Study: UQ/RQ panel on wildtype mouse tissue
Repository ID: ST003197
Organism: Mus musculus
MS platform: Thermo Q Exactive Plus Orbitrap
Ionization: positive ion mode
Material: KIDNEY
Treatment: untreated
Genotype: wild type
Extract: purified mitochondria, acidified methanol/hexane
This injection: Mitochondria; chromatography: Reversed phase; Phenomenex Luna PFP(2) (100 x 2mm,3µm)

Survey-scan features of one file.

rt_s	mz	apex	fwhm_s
117	762.530	4.9e4	3
117	949.517	4.0e4	7
117	786.593	1.1e5	3
117	813.670	4.4e4	3
117	787.542	4.2e4	2
117	869.491	3.9e4	2
117	931.594	3.9e4	2
118	878.570	4.4e4	3
118	850.487	4.2e4	6
118	891.605	4.5e4	8
118	731.591	5.6e4	4
118	882.586	4.8e4	3
119	852.520	8.2e4	7
119	874.480	4.1e4	1
119	935.539	4.4e4	9
119	786.591	1.1e5	2
119	792.896	4.7e4	2
119	860.604	4.5e4	1
120	705.561	3.9e4	6
120	860.531	4.3e4	1
120	893.519	4.5e4	3
120	866.450	4.2e4	2
121	878.586	3.9e4	1
121	877.554	5.7e4	15
121	860.498	4.5e4	1
121	931.586	3.9e4	1
122	908.625	8.2e4	13
122	787.518	5.1e4	3
122	874.516	4.2e4	1
122	893.512	3.9e4	3
122	863.574	7.3e4	34
122	762.526	4.1e4	3
123	844.484	4.0e4	1
123	852.514	7.6e4	1
123	891.605	4.9e4	9
123	816.706	7.4e4	40
124	854.589	4.7e4	2
124	743.562	4.6e4	23
125	877.548	4.6e4	2
125	853.549	4.5e4	2
125	878.571	4.2e4	3
125	797.595	4.6e4	6
125	731.593	6.4e4	13
125	882.500	4.6e4	2
125	612.541	4.6e4	51
125	927.747	5.8e4	22
125	850.480	4.5e4	4
125	787.523	6.6e4	6
125	803.543	6.4e4	15
125	877.554	5.7e4	7
125	743.572	3.9e4	1
126	903.570	4.2e4	1
126	786.550	1.3e5	3
126	868.498	5.2e4	4
126	775.542	1.3e5	112
126	927.757	7.1e4	1
126	858.562	6.9e4	4
126	792.896	5.8e4	3
126	882.588	3.9e4	2
126	654.553	5.5e4	64
126	931.607	4.2e4	2
127	927.528	4.7e4	5
127	853.534	4.6e4	1
127	786.586	1.1e5	2
128	868.483	5.2e4	2
128	852.525	7.0e4	1
128	903.584	4.2e4	3
128	850.491	4.0e4	2
128	882.478	4.2e4	1
129	878.577	4.6e4	3
129	860.527	4.4e4	3
129	620.436	5.2e4	6
129	860.494	4.3e4	1
130	741.531	5.6e4	6
130	931.600	4.1e4	1
130	797.598	3.9e4	5
130	891.605	4.4e4	2
130	762.221	4.1e4	6
130	852.539	7.6e4	2
130	854.581	5.5e4	7
130	792.896	5.5e4	3
130	868.489	5.7e4	2
130	944.493	4.6e4	8
131	866.455	4.5e4	1
131	878.593	4.9e4	2
131	787.548	5.0e4	1
131	762.525	5.0e4	25
131	797.581	4.6e4	2
131	845.551	4.5e4	2
132	868.500	5.6e4	1
132	762.595	5.2e4	15
132	864.601	5.2e4	10
132	949.516	4.5e4	4
132	631.555	8.8e4	173
132	813.669	4.5e4	1
132	886.730	4.4e4	4
132	860.534	3.9e4	1
132	853.548	4.6e4	7
133	787.523	6.2e4	3
133	903.584	4.6e4	3
133	944.504	4.4e4	5
133	786.549	1.4e5	6
133	927.749	7.5e4	6
133	821.619	6.8e4	35
133	935.536	5.2e4	12
133	773.585	4.2e4	2
133	942.485	4.1e4	5
133	896.532	4.3e4	3
133	864.603	4.8e4	3
133	705.562	5.1e4	13
133	879.626	4.7e4	3
133	845.541	4.4e4	6
134	802.547	1.0e5	14
134	858.567	8.7e4	8
134	792.280	4.6e4	16
134	841.583	9.4e4	16
134	878.623	8.1e4	4
134	823.618	5.8e4	22
134	874.529	5.3e4	13
134	667.498	4.6e4	3
134	922.723	4.2e4	14
134	879.611	4.0e4	3
134	854.577	7.5e4	4
134	731.592	5.6e4	1
134	743.563	4.5e4	32
134	844.514	5.7e4	13
134	721.558	4.1e4	19
134	692.554	4.0e4	4
134	860.633	5.8e4	2
134	822.617	1.0e5	28
135	908.601	8.1e4	1
135	773.582	4.0e4	3
135	927.531	5.1e4	4
135	903.578	5.0e4	2
135	927.747	6.5e4	3
135	850.499	4.2e4	3
136	731.583	5.0e4	5
136	821.621	5.4e4	3
136	896.553	4.4e4	1
137	927.528	4.9e4	5
137	813.669	3.9e4	2
137	786.595	8.7e4	2
137	882.502	5.2e4	9
137	860.525	4.7e4	2
138	832.245	5.8e4	62
138	927.741	5.1e4	1
138	787.515	4.6e4	3
138	926.529	5.2e4	8
138	821.630	4.3e4	1
139	792.896	4.1e4	2
139	741.527	5.3e4	24
139	854.586	4.9e4	1
139	786.549	7.4e4	1
139	908.602	7.2e4	24
139	731.595	5.7e4	1
139	821.618	4.8e4	1
139	958.523	4.5e4	16
140	935.534	4.6e4	5
140	896.535	4.1e4	2
140	868.507	6.1e4	8
140	860.530	4.9e4	3
140	762.220	4.4e4	6
140	821.619	5.4e4	3
141	944.491	4.0e4	5
141	786.601	9.3e4	6
141	858.529	8.0e4	20
141	878.568	4.3e4	1
141	854.585	5.6e4	2
141	860.503	5.2e4	1
142	786.547	8.9e4	1
142	878.582	4.1e4	1
142	891.574	3.9e4	1
142	882.501	4.8e4	4
142	931.585	4.4e4	3
142	864.589	4.5e4	3
142	787.514	4.4e4	2
142	926.523	4.8e4	1
142	806.253	6.7e4	1
143	891.561	3.9e4	1
143	942.482	4.0e4	8
143	786.531	7.4e4	3
143	896.554	5.1e4	2
143	926.531	4.6e4	10
143	807.259	4.2e4	4
144	882.500	4.8e4	1
144	927.748	5.7e4	17
144	792.897	4.0e4	2
144	864.580	4.0e4	3
144	806.253	7.3e4	1
144	742.553	6.9e4	2
144	802.555	5.6e4	3
144	821.612	5.4e4	3
144	860.530	5.2e4	4
145	927.521	4.5e4	2
145	882.475	5.8e4	2
145	896.536	6.6e4	2
145	923.554	5.1e4	12
146	896.552	5.3e4	1
146	844.509	4.6e4	2
146	786.612	7.5e4	1
147	931.601	4.3e4	2
147	850.494	4.2e4	1
147	944.500	3.9e4	2
147	860.506	4.7e4	2
147	826.549	4.5e4	3
147	927.519	4.2e4	1
148	807.258	4.8e4	4
148	903.585	4.5e4	15
148	890.570	1.1e5	1
148	852.548	6.9e4	1
148	896.555	6.5e4	2
148	943.490	5.0e4	24
148	927.531	4.6e4	6
148	823.618	4.2e4	2
148	802.561	5.0e4	8
148	821.608	4.6e4	2
148	833.242	4.6e4	12
148	874.529	5.2e4	10
149	878.578	4.5e4	3
149	931.597	4.1e4	1
149	821.623	4.7e4	5
149	850.496	4.0e4	1
149	868.523	7.2e4	13
149	860.529	4.8e4	1
149	862.640	6.6e4	4
149	882.501	5.1e4	4
150	923.548	5.9e4	4
150	874.536	6.2e4	2
150	823.618	4.2e4	1
150	773.570	4.0e4	3
150	878.564	4.7e4	3
151	731.584	5.2e4	12
151	891.525	5.6e4	1
151	862.616	4.1e4	2
151	852.537	6.8e4	4
151	786.604	9.0e4	6
151	762.524	4.4e4	5
152	821.605	5.0e4	1
152	927.522	5.0e4	3
152	878.567	5.1e4	2
152	903.580	4.2e4	3
152	896.547	6.8e4	2
152	908.507	5.1e4	14
153	896.540	5.2e4	1
153	913.580	8.5e4	112
153	864.579	4.2e4	1
153	826.547	4.4e4	3
153	786.596	8.3e4	1
153	807.323	5.3e4	1
153	944.500	4.6e4	5
154	878.568	4.2e4	2
154	823.617	4.1e4	1
154	864.569	4.3e4	3
154	891.520	5.9e4	3
154	806.977	4.1e4	1
154	896.552	6.7e4	1
154	860.531	5.4e4	5
154	802.559	5.0e4	3
155	850.498	4.2e4	2
155	958.521	6.1e4	16
155	866.563	5.3e4	8
155	869.552	4.5e4	3
156	807.323	5.5e4	2
156	927.518	4.5e4	2
156	860.516	5.3e4	2
156	786.602	8.5e4	2
156	860.532	4.5e4	1
156	821.621	5.2e4	4
156	903.582	5.0e4	3
156	881.593	4.5e4	2
156	931.579	4.0e4	2
156	787.517	4.4e4	1
156	797.596	4.1e4	2
157	923.549	6.8e4	8
157	731.582	5.3e4	3
157	927.739	5.3e4	3
157	878.559	4.9e4	3
157	610.182	1.1e5	209
157	762.526	4.0e4	1
157	816.696	5.2e4	1
157	866.572	5.0e4	1
157	850.499	4.7e4	2
158	931.573	4.4e4	2
158	626.524	4.7e4	1
159	705.560	5.7e4	78
159	950.542	4.8e4	47
159	869.525	4.4e4	2
159	949.513	4.2e4	11
159	890.548	1.3e5	2
159	786.595	1.2e5	1
159	874.533	7.7e4	11
159	852.539	7.1e4	11
159	846.527	5.1e4	2
159	860.627	4.9e4	1
159	869.536	4.9e4	6
159	773.577	7.0e4	9
159	926.530	5.1e4	16
159	855.573	5.1e4	2
159	897.523	4.9e4	6
159	893.520	4.9e4	45
159	787.541	5.8e4	4
159	825.538	5.2e4	9
159	924.537	4.8e4	31
160	792.896	5.7e4	2
160	787.522	5.9e4	4
160	860.519	5.4e4	1
160	890.534	1.5e5	1
160	806.322	1.3e5	1
160	891.517	9.2e4	10
160	731.584	4.9e4	3
160	737.579	4.8e4	5
160	742.566	1.0e5	10
160	896.554	9.8e4	9
160	641.547	4.9e4	3
160	844.520	1.6e5	7
160	762.593	8.3e4	4
160	941.487	5.8e4	10
161	918.547	4.8e4	10
161	886.544	7.3e4	67
161	800.547	5.8e4	8
161	799.540	5.7e4	9
161	923.538	5.6e4	1
161	864.581	5.3e4	5
161	881.580	4.7e4	5
161	944.511	4.5e4	4
161	965.505	4.0e4	8
161	890.522	1.5e5	1
161	826.549	7.1e4	5
161	868.534	6.7e4	2
161	741.530	5.6e4	14
161	737.586	5.2e4	2
161	964.519	5.0e4	10
161	942.494	4.8e4	42
161	692.549	4.1e4	8
161	876.553	1.5e5	134
161	858.575	1.2e5	5
161	845.528	9.9e4	8
161	913.573	7.9e4	9
161	855.566	6.5e4	7
161	731.577	5.4e4	11
161	807.163	4.3e4	2
161	927.752	8.6e4	7
161	802.542	8.5e4	2
161	923.556	6.4e4	3
161	860.615	4.6e4	1
161	867.535	5.0e4	9
161	792.283	4.7e4	4
161	818.061	4.2e4	6
161	797.591	4.1e4	4
161	890.546	1.4e5	10
161	806.322	1.4e5	2
161	822.616	1.1e5	19
161	922.722	4.6e4	5
161	958.519	7.6e4	17
161	874.534	7.1e4	73
161	821.619	6.3e4	2
162	786.550	1.1e5	1
162	934.533	8.9e4	79
162	903.565	5.2e4	7
162	866.556	4.8e4	2
162	802.554	7.2e4	3
162	873.564	4.0e4	1
162	611.186	6.0e4	92
162	846.530	5.2e4	6
162	882.592	4.4e4	1
162	886.539	6.1e4	5
162	935.531	4.6e4	2
162	802.543	5.7e4	2
163	908.503	5.2e4	4
163	827.556	4.5e4	2
163	860.531	5.1e4	4
163	927.747	6.6e4	8
163	864.577	4.2e4	2
164	852.553	5.4e4	1
164	787.543	4.4e4	2
164	867.550	4.5e4	1
164	878.555	4.6e4	2
164	881.608	5.2e4	3
164	869.554	4.3e4	1
164	866.565	5.6e4	2
164	737.586	5.2e4	2
164	897.522	4.7e4	3
164	927.528	5.3e4	16
164	864.572	4.4e4	1
165	773.579	6.1e4	3
165	832.252	4.8e4	2
165	786.530	8.6e4	8
165	821.603	4.2e4	1
165	944.495	4.0e4	1
165	941.486	6.2e4	14
165	908.606	5.3e4	3
165	787.517	4.0e4	1
166	866.559	6.1e4	2
166	807.323	6.0e4	1
166	826.547	5.2e4	2
166	737.579	4.3e4	1
166	875.539	4.8e4	11
166	827.552	4.3e4	1
166	935.527	4.2e4	3
167	957.524	6.0e4	62
